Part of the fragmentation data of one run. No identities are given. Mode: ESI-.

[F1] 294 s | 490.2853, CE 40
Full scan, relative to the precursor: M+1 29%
# m/z|INTENSITY %
288.9843|100
214.9905|97
283.1108|91
316.9849|78
326.9927|76
254.0030|63
322.9873|62
268.0818|61
294.9826|49
200.9934|42
116.9932|39
366.9585|31
268.1339|17
344.3603|16
404.2235|16
260.2341|16
109.0784|14
461.3973|14

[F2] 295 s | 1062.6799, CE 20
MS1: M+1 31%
# m/z|INTENSITY %
567.3524|100
506.3238|69
480.3095|46
566.3427|33
507.3212|25
146.9852|24
541.3320|20
481.3132|20
540.3237|18
274.9925|17
414.9529|17
507.2059|13
741.0262|12
832.0225|12
700.9811|11
598.9669|11
417.2107|11
508.2739|9

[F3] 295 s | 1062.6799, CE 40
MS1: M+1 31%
# m/z|INTENSITY %
282.2525|100
281.2460|69
255.2329|61
481.3154|57
506.3184|52
507.3264|47
288.2959|36
480.3104|34
607.5068|27
256.2343|21
281.2197|21
1012.0082|20
873.0264|19
227.0309|19
433.0135|19
843.0057|18
508.1324|18
500.2723|17

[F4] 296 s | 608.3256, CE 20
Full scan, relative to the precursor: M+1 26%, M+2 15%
# m/z|INTENSITY %
112.9866|100
255.2309|30
480.3030|25
425.0193|21
444.9749|19
465.0070|16
276.9929|15
562.2366|15
487.9691|14
400.9793|14
389.9867|13
158.9898|13
468.1245|13
286.0316|11
488.9926|9
463.0031|8
355.9995|8
232.9854|8

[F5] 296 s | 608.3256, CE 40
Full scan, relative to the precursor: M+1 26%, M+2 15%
# m/z|INTENSITY %
240.9893|100
154.9930|76
565.9822|72
379.0197|68
301.0251|66
350.9865|65
108.9992|56
255.2314|54
361.0224|54
319.0049|53
396.9864|45
266.0068|42
189.0147|41
253.0078|39
584.2767|39
309.0104|35
125.0914|32
240.2093|28

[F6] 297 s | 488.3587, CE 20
# m/z|INTENSITY %
283.1098|100
103.0353|34
170.9803|28
112.9824|28
291.2318|25
207.0061|23
392.9720|20
169.0492|18
227.0150|18
236.9758|16
344.0001|16
324.9864|15
342.9769|14
229.1077|12
298.1719|11
300.0102|11
292.1975|10
285.1150|8

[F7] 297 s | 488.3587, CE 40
# m/z|INTENSITY %
283.1113|100
164.0154|21
123.0840|19
302.9876|17
246.9985|17
268.9781|15
267.0746|15
234.1861|15
333.0140|13
268.0852|13
340.9884|13
241.0077|11
214.9906|11
259.9891|11
309.9911|10
230.9825|7
432.4923|7
214.0085|7

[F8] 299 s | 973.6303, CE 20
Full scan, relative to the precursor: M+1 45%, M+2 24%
# m/z|INTENSITY %
478.2937|100
452.2766|20
281.2452|16
658.0382|8
351.0214|8
393.3703|7
304.9766|7
473.2857|7
458.9992|7
749.4004|7
282.2519|6
849.0602|6
789.0123|5
439.0326|5
812.0550|5
422.9833|5
757.0478|5
536.0528|5

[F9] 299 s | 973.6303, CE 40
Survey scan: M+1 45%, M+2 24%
# m/z|INTENSITY %
281.2472|100
255.2308|41
478.2960|27
452.2793|11
245.0182|11
283.0135|11
214.0460|11
235.1295|11
527.0128|9
149.0221|9
391.0085|8
541.0070|7
112.9868|7
373.1870|7
509.2860|7
630.0539|6
501.0104|6
282.2498|4

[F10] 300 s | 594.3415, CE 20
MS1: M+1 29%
# m/z|INTENSITY %
281.2489|100
534.3148|27
202.9789|12
335.9811|12
475.0534|11
192.1908|11
268.9831|10
289.0097|9
454.0269|9
402.9934|8
319.0023|8
324.9901|8
550.2996|8
386.9986|8
506.1879|8
390.9964|7
353.0015|7
424.3883|7

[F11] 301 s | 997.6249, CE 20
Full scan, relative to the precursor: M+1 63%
# m/z|INTENSITY %
502.2939|100
305.2504|25
253.9930|11
752.0270|8
135.0791|7
618.0052|6
312.9068|5
506.0272|5
719.0046|5
746.9663|5
870.9969|5
727.9860|4
478.2833|4
257.9852|4
292.9901|4

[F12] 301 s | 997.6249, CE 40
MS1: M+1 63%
# m/z|INTENSITY %
305.2493|100
502.2949|14
283.1093|12
214.0440|12
640.0087|9
368.9754|8
703.4640|7
522.0193|7
281.2478|6
444.9099|6
454.9998|6
278.9819|6
365.6549|6
140.0121|6
325.0010|6
514.3457|5
711.0026|5
788.1166|5

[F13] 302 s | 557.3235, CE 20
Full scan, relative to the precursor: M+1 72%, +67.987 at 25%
# m/z|INTENSITY %
137.0989|100
395.2724|89
432.9922|75
295.0040|71
410.9823|60
284.0220|60
436.0002|53
274.9917|45
248.9925|44
369.0541|43
452.9639|42
127.0356|41
384.2147|41
349.0085|38
497.4072|30
380.1679|29
492.9784|27
539.0683|26

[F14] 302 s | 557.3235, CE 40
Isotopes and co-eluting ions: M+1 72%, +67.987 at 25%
# m/z|INTENSITY %
253.1142|100
353.0294|86
414.3238|82
373.0092|81
244.9802|69
293.0417|68
346.9854|64
330.9819|62
262.9946|54
186.9985|46
401.2506|46
199.0202|45
446.0146|43
277.0661|35
422.3244|33
339.2757|31
263.0124|27
378.2596|26

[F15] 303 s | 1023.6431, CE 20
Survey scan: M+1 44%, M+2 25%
# m/z|INTENSITY %
528.3091|100
502.2936|77
478.2956|25
529.3149|24
1023.6348|21
331.2627|21
214.9912|19
374.0469|14
305.2498|12
213.0144|11
236.9821|10
899.1050|9
503.2910|9
886.4873|8
529.2365|8
501.2579|7
977.0483|7
598.0219|6

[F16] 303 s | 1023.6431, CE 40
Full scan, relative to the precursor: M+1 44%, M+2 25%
# m/z|INTENSITY %
331.2652|100
528.3060|60
305.2464|47
502.2884|42
226.1404|26
479.2908|25
171.0385|19
529.3068|16
320.9911|16
842.9849|14
202.9923|14
518.0108|12
740.0232|11
416.0518|11
288.2751|10
521.4311|10
714.9575|9
442.9747|9

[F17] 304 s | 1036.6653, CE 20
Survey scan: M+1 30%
# m/z|INTENSITY %
481.3125|100
480.3101|88
540.3298|70
541.3336|34
473.2821|21
542.3353|14
474.2881|13
670.0786|11
817.0807|11
509.2770|10
256.2368|10
996.9787|9
603.0694|9
829.0118|8
457.0123|8
853.0554|7
933.0094|6
857.0851|6

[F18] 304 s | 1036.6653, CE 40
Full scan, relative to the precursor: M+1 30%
# m/z|INTENSITY %
480.3106|100
481.3093|100
255.2330|85
256.2379|45
331.0173|26
276.9722|12
310.9964|10
435.2534|9
346.0149|8
695.0411|7
568.9856|7
627.0349|7
683.0630|5
508.9705|5
741.9998|5
980.4485|5
284.2409|5
933.0275|4

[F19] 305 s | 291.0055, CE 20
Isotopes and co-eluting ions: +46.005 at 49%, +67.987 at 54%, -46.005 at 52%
# m/z|INTENSITY %
159.0022|100
234.9730|35
181.0339|34
267.8209|29
105.9028|27
271.8930|27
132.0566|25
192.1407|23
242.1253|22
165.8096|21
208.1274|21
247.2646|18
100.9112|18
223.0777|18
165.8678|18
139.8965|18
214.1796|18
192.8368|18

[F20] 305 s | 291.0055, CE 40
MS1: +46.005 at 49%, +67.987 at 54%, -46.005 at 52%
# m/z|INTENSITY %
116.9931|100
151.1292|20
267.0943|10
180.8375|9
143.1391|8
156.1763|8
117.0211|7
267.1156|6
268.7377|6
153.8518|5
231.2149|5

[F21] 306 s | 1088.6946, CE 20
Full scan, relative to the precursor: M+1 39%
# m/z|INTENSITY %
567.3462|100
566.3461|79
506.3249|62
507.3239|51
690.5219|29
776.0620|22
401.0384|18
505.0012|17
699.0120|17
561.0894|16
722.0409|15
514.3184|14
478.2859|14
288.0402|14
616.9990|14
598.3239|13
567.2717|12
845.7705|12

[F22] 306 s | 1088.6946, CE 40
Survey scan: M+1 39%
# m/z|INTENSITY %
507.3278|100
506.3257|80
281.2500|33
282.2512|30
106.9935|10
213.1434|9
503.9833|8
621.0047|8
440.3309|8
902.9773|8
306.9976|8
453.2821|8
144.9906|7
567.3517|7
672.9907|6
224.0656|6
506.4024|6
851.8308|6

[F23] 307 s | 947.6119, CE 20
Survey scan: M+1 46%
# m/z|INTENSITY %
452.2770|100
255.2342|12
485.3376|10
502.2884|8
135.0314|8
239.1027|7
203.1092|7
473.2791|6
375.1977|5
541.0066|5
927.0781|5
673.4814|5
808.0046|5
392.2917|4
281.0038|4
758.0142|4
801.0103|4
325.0065|4

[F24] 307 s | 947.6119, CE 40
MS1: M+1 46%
# m/z|INTENSITY %
255.2326|100
452.2819|91
474.2868|38
135.0302|28
310.9862|27
682.0289|23
907.0757|20
466.9716|17
601.9954|16
281.2592|15
544.0273|15
474.9911|15
866.0639|14
382.0097|14
289.2927|13
122.9735|12
461.1981|11
140.0071|11

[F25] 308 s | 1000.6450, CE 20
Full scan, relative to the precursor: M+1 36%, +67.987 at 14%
# m/z|INTENSITY %
478.2933|100
479.2963|82
281.2470|19
1000.6493|18
835.0574|14
775.9430|12
457.0114|12
804.3046|12
383.0397|10
855.0073|10
981.2521|10
643.0081|9
480.3060|9
473.2805|8
281.0089|8
558.9710|7
821.0190|7
503.2932|7

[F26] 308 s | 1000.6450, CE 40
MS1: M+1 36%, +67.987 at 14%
# m/z|INTENSITY %
281.2481|100
282.2512|33
478.2919|31
479.2973|30
214.0457|29
473.2887|18
480.9901|13
651.3289|12
196.0364|12
195.1384|11
716.9360|10
508.3295|9
255.2295|9
257.0241|8
505.2971|8
583.0355|7
652.0040|7
486.9940|6

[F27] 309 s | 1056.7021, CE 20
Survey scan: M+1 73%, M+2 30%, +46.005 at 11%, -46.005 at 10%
# m/z|INTENSITY %
528.3076|100
529.3154|13
331.2606|10
817.2233|9
535.3054|8
1056.7013|6
489.2836|5
561.4129|5
700.9553|5
933.0157|4
649.5026|4
428.9875|4
1039.0437|4

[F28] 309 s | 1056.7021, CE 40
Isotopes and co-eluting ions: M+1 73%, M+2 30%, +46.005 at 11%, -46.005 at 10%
# m/z|INTENSITY %
331.2635|100
332.2635|31
528.3059|25
554.9810|10
328.9825|10
165.0130|8
248.9949|8
758.0468|7
649.0467|7
618.9907|6
478.9696|6
891.0931|6
714.0490|6
467.2534|5
783.0402|5
281.2425|5
485.3418|5
283.2582|5

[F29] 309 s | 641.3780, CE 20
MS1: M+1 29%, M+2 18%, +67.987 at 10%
# m/z|INTENSITY %
112.9846|100
192.9957|25
259.0030|24
311.2195|21
604.0034|19
323.0125|15
595.3688|14
113.9874|13
276.9915|13
370.9988|13
437.0215|12
517.0040|11
391.0205|11
417.0090|11
228.0032|11
457.0907|10
431.0046|9
376.9797|9

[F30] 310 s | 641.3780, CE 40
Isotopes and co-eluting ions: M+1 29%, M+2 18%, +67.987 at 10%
# m/z|INTENSITY %
166.9959|100
178.9900|60
370.9865|58
112.9880|50
316.0160|49
396.0097|37
244.1530|35
389.0273|34
254.9797|33
180.9828|33
519.4361|31
267.9637|27
316.9913|27
322.0326|27
517.0444|24
304.9814|22
281.2419|22
288.2840|20

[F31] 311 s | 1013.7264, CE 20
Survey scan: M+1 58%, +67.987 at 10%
# m/z|INTENSITY %
485.3373|100
486.3391|20
906.0449|8
649.5443|5
123.0788|5
370.9884|4

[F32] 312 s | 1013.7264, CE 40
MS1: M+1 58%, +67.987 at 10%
# m/z|INTENSITY %
288.2928|100
485.3359|32
140.0125|7
528.3047|6
633.4783|6
214.0485|6
849.6906|5
755.5171|5
397.9880|5

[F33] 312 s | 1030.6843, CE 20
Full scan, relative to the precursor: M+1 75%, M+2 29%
# m/z|INTENSITY %
502.2938|100
305.2487|21
503.2957|11
509.2800|6
958.6150|6
478.2867|6
306.2478|5
506.3250|5
863.0370|5
657.0112|4

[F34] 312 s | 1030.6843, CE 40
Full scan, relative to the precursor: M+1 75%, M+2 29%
# m/z|INTENSITY %
305.2495|100
502.2943|71
289.0272|16
281.2463|16
503.2939|12
150.9961|12
847.0140|12
185.0810|10
600.0052|10
196.0407|10
331.2632|9
480.3226|8
375.2910|8
883.0413|8
508.3288|8
211.0016|7
422.2691|7
544.0163|6

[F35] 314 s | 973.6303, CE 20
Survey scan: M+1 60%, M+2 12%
# m/z|INTENSITY %
452.2798|100
478.2935|37
231.0856|9
281.2489|9
255.2334|7
112.9802|6
973.6329|6
578.3487|5
486.3336|5
636.0257|5
453.3828|4
524.9858|4

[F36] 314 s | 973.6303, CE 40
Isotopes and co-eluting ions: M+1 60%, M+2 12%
# m/z|INTENSITY %
255.2325|100
452.2757|61
281.2468|45
511.0171|17
478.2964|15
197.0213|15
425.2765|15
252.9731|14
196.0404|13
214.0447|13
256.2347|12
310.0271|12
136.0531|11
103.0393|10
666.9864|10
106.1069|8
184.9876|7
587.0038|6

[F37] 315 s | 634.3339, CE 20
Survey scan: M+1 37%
# m/z|INTENSITY %
112.9860|100
488.9822|56
204.2147|51
401.0202|47
450.9961|46
252.9898|43
506.3185|42
469.9715|34
406.9902|33
255.2380|33
430.9791|31
432.0232|30
350.0266|28
270.9809|25
389.9800|24
224.0737|22
281.2477|22
353.0479|20

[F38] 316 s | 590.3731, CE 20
# m/z|INTENSITY %
305.2492|100
530.3225|39
338.0052|34
297.1426|34
241.1051|26
280.0062|25
109.0315|24
129.0539|21
315.0269|18
306.0034|17
316.0155|16
112.0475|16
355.0229|16
459.2198|15
341.0114|14
477.2309|13
445.0050|13
272.9899|13

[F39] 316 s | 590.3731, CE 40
# m/z|INTENSITY %
195.8553|100
341.0105|83
305.2492|72
129.0528|61
339.0054|52
316.9865|50
288.9865|49
243.0629|47
340.9839|44
375.9728|42
146.9791|39
140.0086|39
394.0066|37
405.9832|37
130.9922|35
249.1165|33
257.9686|30
270.9993|29

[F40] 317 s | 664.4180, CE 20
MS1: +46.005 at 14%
# m/z|INTENSITY %
201.1121|100
255.2305|96
664.4226|88
605.3469|56
125.0958|38
645.0106|33
429.9958|32
596.0347|30
127.0411|29
191.9944|21
169.0851|20
488.2590|18
453.0159|18
440.9946|18
131.0724|17
437.0001|16
393.9985|16
408.0325|16

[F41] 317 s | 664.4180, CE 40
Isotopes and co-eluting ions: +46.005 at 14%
# m/z|INTENSITY %
125.0971|100
255.2336|71
312.0179|18
466.9751|17
201.1105|16
378.9926|14
402.9754|13
606.5801|12
512.9931|11
369.3339|11
547.3267|9
342.0098|9
227.9959|9
140.0036|8
484.9999|7
429.9948|7
328.0045|7
521.0038|7

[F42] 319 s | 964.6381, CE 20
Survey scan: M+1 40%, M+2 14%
# m/z|INTENSITY %
478.2946|100
485.3384|92
479.3000|26
288.2880|18
123.0765|11
416.9796|9
139.0761|7
691.2566|7
661.0296|7
447.0129|6
486.3457|6
632.0345|6
556.3489|5
895.2542|5
766.9881|5
404.9440|5
888.0463|5
738.0175|4

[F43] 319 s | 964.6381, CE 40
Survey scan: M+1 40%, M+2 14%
# m/z|INTENSITY %
288.2918|100
281.2492|92
485.3362|54
479.2994|20
214.0506|18
478.2927|16
546.5137|14
760.9893|14
586.9711|13
369.0263|11
402.0645|10
377.9938|10
538.1318|9
710.0508|9
575.9708|9
255.0068|9
687.5063|9
433.0182|8

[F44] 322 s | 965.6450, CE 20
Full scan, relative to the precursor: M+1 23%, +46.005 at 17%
# m/z|INTENSITY %
486.3416|100
485.3349|62
478.2943|56
479.2969|41
151.9814|15
282.2566|13
685.4954|13
805.9635|12
643.7142|10
165.0190|10
288.2933|9
559.0498|9
817.0629|8
776.0535|8
642.9972|8
502.8472|7
478.2489|7
378.9770|7

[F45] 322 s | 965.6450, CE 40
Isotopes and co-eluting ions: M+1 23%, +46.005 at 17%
# m/z|INTENSITY %
288.2915|100
281.2440|69
478.2867|60
282.2515|57
479.2907|52
485.3270|46
440.9944|39
494.9737|33
219.0002|27
614.9819|26
290.3034|24
281.0100|24
486.3332|24
521.3148|23
289.2997|23
592.2465|22
699.0403|20
643.0315|20

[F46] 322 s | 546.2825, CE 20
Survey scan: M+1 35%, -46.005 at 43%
# m/z|INTENSITY %
281.2513|100
478.2935|72
282.2470|22
214.0438|17
546.2750|17
319.0020|16
237.1524|15
254.0064|15
486.0301|12
403.0252|12
305.2907|11
101.0222|11
403.0420|10
406.0323|10
367.3201|10
196.0303|10
343.0057|10
303.3580|9

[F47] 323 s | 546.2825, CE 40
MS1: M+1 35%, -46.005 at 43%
# m/z|INTENSITY %
281.2474|100
196.0371|44
197.0053|26
166.0262|22
318.9965|18
343.0193|18
391.6579|17
362.9869|12
214.0506|11
330.9771|11
380.9712|11
321.9973|10
393.2201|10
166.9906|10
290.9868|9
291.0228|8
288.9855|7
252.9945|7

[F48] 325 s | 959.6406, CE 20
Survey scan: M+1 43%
# m/z|INTENSITY %
478.2931|100
281.2477|20
479.2944|10
265.0016|7
325.1776|7
196.0341|7
859.0059|5
473.2793|4
480.2945|4

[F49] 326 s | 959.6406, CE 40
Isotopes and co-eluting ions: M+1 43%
# m/z|INTENSITY %
281.2476|100
478.2945|45
282.2518|32
479.2976|16
228.9889|9
331.0228|8
911.1050|5
265.2497|4

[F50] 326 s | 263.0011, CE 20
# m/z|INTENSITY %
178.0305|100
133.0657|72
103.9278|71
203.0075|43
194.9877|35
223.1818|28
130.1584|27
158.0851|16
260.7638|9
225.8285|9
149.0429|9
110.0500|7
239.7346|7
243.9844|7
184.1533|7
101.8767|7
220.8737|6
190.9042|6

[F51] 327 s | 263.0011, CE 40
# m/z|INTENSITY %
118.0011|100
175.0386|58
147.9160|14
254.0403|10
109.0929|8
222.9427|8
177.1767|8
127.0235|8
196.2054|8
195.9230|7
144.1307|7
212.9399|7
233.8657|6
154.8280|6
105.9601|5
209.0513|5
122.8731|5
218.8201|5

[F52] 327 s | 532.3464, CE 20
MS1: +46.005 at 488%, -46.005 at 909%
# m/z|INTENSITY %
340.9815|100
348.0464|89
388.9770|84
421.9875|74
255.2278|61
203.0566|59
412.0026|56
209.0061|51
273.0020|48
429.0316|48
480.3128|44
328.0220|43
349.0036|35
322.9915|34
345.0007|34
412.9949|30
461.3029|29
344.1223|27

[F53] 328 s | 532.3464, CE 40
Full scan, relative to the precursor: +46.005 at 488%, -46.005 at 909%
# m/z|INTENSITY %
504.9991|100
308.9946|92
230.0412|90
402.0005|86
252.9891|72
130.0585|56
194.9969|56
209.9967|55
221.0003|51
112.9819|50
290.9875|42
261.9931|39
281.0058|38
241.9923|35
154.9900|34
125.0960|26
329.0014|25
309.3193|20

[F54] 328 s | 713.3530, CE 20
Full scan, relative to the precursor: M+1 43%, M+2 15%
# m/z|INTENSITY %
713.3546|100
131.0325|21
599.3201|18
443.9824|17
526.9765|15
300.9874|15
460.0002|14
540.9973|13
630.0565|13
166.9940|13
176.9874|13
652.4193|11
459.0275|10
338.9832|10
429.0277|9
397.3336|8
528.9855|8
606.0184|8

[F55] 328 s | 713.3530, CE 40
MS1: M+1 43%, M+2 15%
# m/z|INTENSITY %
152.9955|100
392.9980|99
276.0778|93
387.0258|84
283.2604|76
158.1165|73
395.3099|73
446.9886|60
503.6597|60
395.2192|58
496.9894|56
270.0160|55
369.2886|54
464.9954|49
376.9943|49
425.0012|48
599.3240|44
452.9824|44

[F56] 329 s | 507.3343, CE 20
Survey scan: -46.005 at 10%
# m/z|INTENSITY %
366.9802|100
116.9954|60
277.1892|45
456.4969|44
273.0023|43
375.2031|42
324.0121|40
137.1403|39
308.9779|36
219.0695|36
310.2634|35
333.0160|28
314.9828|28
426.9845|27
316.9865|20
463.4436|19
277.2680|19
383.3301|15

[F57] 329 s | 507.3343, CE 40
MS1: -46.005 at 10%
# m/z|INTENSITY %
379.3936|100
272.2636|91
282.2467|74
284.9793|72
295.9855|69
388.9856|52
317.0034|51
276.0052|50
445.3426|46
408.2523|38
402.9755|33
347.8271|19
247.7624|17
379.4292|15
111.0736|13
254.3040|13
151.1804|12
445.3712|11

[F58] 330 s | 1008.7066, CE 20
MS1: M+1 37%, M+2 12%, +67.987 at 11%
# m/z|INTENSITY %
466.3299|100
527.3529|96
526.3553|66
945.6155|24
528.3542|23
467.3345|17
450.2672|16
474.2940|15
468.0320|14
991.0555|14
575.0120|14
544.3433|13
500.2714|13
874.2205|13
528.2977|12
971.0307|12
449.9969|11
949.9828|11

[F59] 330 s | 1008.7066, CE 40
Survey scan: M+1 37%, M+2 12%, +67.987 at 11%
# m/z|INTENSITY %
466.3296|100
467.3347|67
950.5000|10
635.9844|9
236.9792|9
168.0407|9
146.9877|8
384.9924|7
626.1053|7
308.2628|7
251.0143|7
468.3244|6
377.2399|6
489.3453|5
949.0793|5
186.9952|5
365.0080|5
618.9907|5

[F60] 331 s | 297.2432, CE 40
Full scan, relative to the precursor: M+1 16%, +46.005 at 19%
# m/z|INTENSITY %
140.9958|100
248.9969|50
183.7892|23
202.8596|16
184.8381|14
167.1644|12
187.7752|8
103.9512|7
215.9029|7
248.8581|6
175.0681|5
252.2315|5
132.8729|5
151.9302|5
265.0628|4
291.0869|4
279.2805|4

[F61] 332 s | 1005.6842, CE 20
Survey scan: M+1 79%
# m/z|INTENSITY %
464.3150|100
524.3348|51
526.3510|43
466.3203|22
136.0355|19
726.0541|14
638.9939|13
985.9915|12
526.2950|10
467.2660|10
466.3538|9
465.0555|8
112.9868|8
527.3456|7
176.9922|7
656.0476|7
351.0439|7
523.2795|7

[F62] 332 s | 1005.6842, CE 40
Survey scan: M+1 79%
# m/z|INTENSITY %
464.3147|100
466.3297|81
465.3168|19
112.9842|15
543.0011|12
288.2912|11
358.9961|10
474.2857|10
388.9784|10
445.0064|10
628.5410|9
485.3295|9
284.0017|9
693.0704|9
421.9805|9
436.2852|9
459.0323|9
624.9728|8

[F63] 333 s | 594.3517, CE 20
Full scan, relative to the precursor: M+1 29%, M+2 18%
# m/z|INTENSITY %
112.9860|100
309.2694|36
398.9031|21
537.4548|20
418.2688|20
307.2629|18
404.9774|17
411.0058|17
255.0737|16
180.0007|15
480.3344|15
244.9973|13
199.0356|13
576.0063|13
208.9876|11
430.9489|11
287.1055|11
446.9653|9

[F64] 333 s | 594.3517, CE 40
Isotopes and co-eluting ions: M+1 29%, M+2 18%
# m/z|INTENSITY %
112.9847|100
309.2713|34
113.0254|29
281.2471|27
389.9871|22
118.9974|22
345.0152|21
316.9933|19
313.0048|18
158.0508|18
266.0021|18
174.1192|18
197.0004|17
320.9906|16
308.2667|16
317.3602|15
282.2552|14
379.9939|13

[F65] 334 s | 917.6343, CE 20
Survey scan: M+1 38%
# m/z|INTENSITY %
436.2832|100
322.0128|6
283.1112|5
239.2416|5
917.6323|4

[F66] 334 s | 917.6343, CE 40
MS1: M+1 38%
# m/z|INTENSITY %
436.2825|100
239.2377|20
140.0125|8
224.9754|8
283.2488|6
673.3730|5
417.2878|5
431.9829|5
196.0399|5
437.2832|4
570.0952|4

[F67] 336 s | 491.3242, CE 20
# m/z|INTENSITY %
491.3201|100
284.1161|63
381.0002|33
313.2660|31
346.9691|28
242.0022|27
473.3958|26
283.0187|24
113.0213|23
301.9876|23
430.9703|20
291.0113|16
361.0109|15
156.9857|14
302.9808|14
473.3102|10
283.1172|10
145.0088|9

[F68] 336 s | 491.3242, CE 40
# m/z|INTENSITY %
285.0916|100
140.9969|81
390.9966|77
205.0071|69
192.9849|65
103.0540|59
148.0161|46
142.9671|40
259.0151|28
146.9864|27
192.1263|24
291.0543|18
183.0204|11
441.1253|11
478.8554|11
227.0626|10
480.0734|10
146.8271|10

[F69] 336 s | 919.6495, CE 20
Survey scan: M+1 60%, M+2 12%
# m/z|INTENSITY %
438.2992|100
437.2872|16
436.2828|13
199.1316|7
438.3857|6
530.2566|5
504.3047|5
636.2097|4
620.0102|4
514.0276|4

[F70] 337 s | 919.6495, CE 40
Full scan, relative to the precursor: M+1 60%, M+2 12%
# m/z|INTENSITY %
438.2971|100
377.2527|10
520.4793|8
437.2885|7
121.0088|7
277.1811|7
218.0593|6
506.0029|5
694.0255|5
436.2833|4
558.9940|4
727.9938|4
604.9602|4

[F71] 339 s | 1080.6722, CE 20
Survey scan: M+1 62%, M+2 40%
# m/z|INTENSITY %
599.3214|100
600.3174|11
135.0278|7
202.9932|6
845.9954|6
1000.4034|5
1041.0419|5
154.8685|5
629.9656|5
1020.0495|5
955.9954|5
642.0775|4
466.3247|4

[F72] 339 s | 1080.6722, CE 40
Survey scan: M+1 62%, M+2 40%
# m/z|INTENSITY %
599.3200|100
152.9959|12
600.3284|10
336.0577|9
777.0303|6
321.0051|6
419.2557|6
488.9999|6
283.2613|6
537.4380|6
241.0088|6
315.0456|6
353.0147|5
674.1257|5
273.0599|5
307.2574|5
200.7680|5
726.9815|5

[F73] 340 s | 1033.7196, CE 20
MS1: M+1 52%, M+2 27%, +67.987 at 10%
# m/z|INTENSITY %
466.3271|100
552.3662|92
492.3463|79
526.3552|77
535.7708|32
467.3338|31
431.0052|29
973.7029|26
1024.5485|25
553.3641|20
625.0372|18
505.9804|15
994.5579|14
417.0673|14
304.9861|14
554.3173|14
602.4861|14
178.9858|13

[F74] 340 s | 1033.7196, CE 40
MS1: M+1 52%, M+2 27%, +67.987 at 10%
# m/z|INTENSITY %
492.3443|100
466.3314|56
377.2411|21
283.0377|19
284.1091|19
493.3451|16
764.0652|13
490.3291|12
165.0226|9
701.9690|9
773.3786|9
779.9774|9
465.0131|8
966.0840|7
409.0050|7
364.9986|6
467.3308|6
591.0025|5

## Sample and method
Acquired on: Agilent 6560 Ion Mobility
Method: negative mode, DDA, reversed phase lipidomics
Run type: pooled QC
This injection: material: Kidney; chromatography: Reversed phase; Thermo Hypersil GOLD aQ (100 x 2.1mm,1.9um)
Study: Hypertonic stress promotes intracellular lipid accumulation via glutamine anaplerosis
Repository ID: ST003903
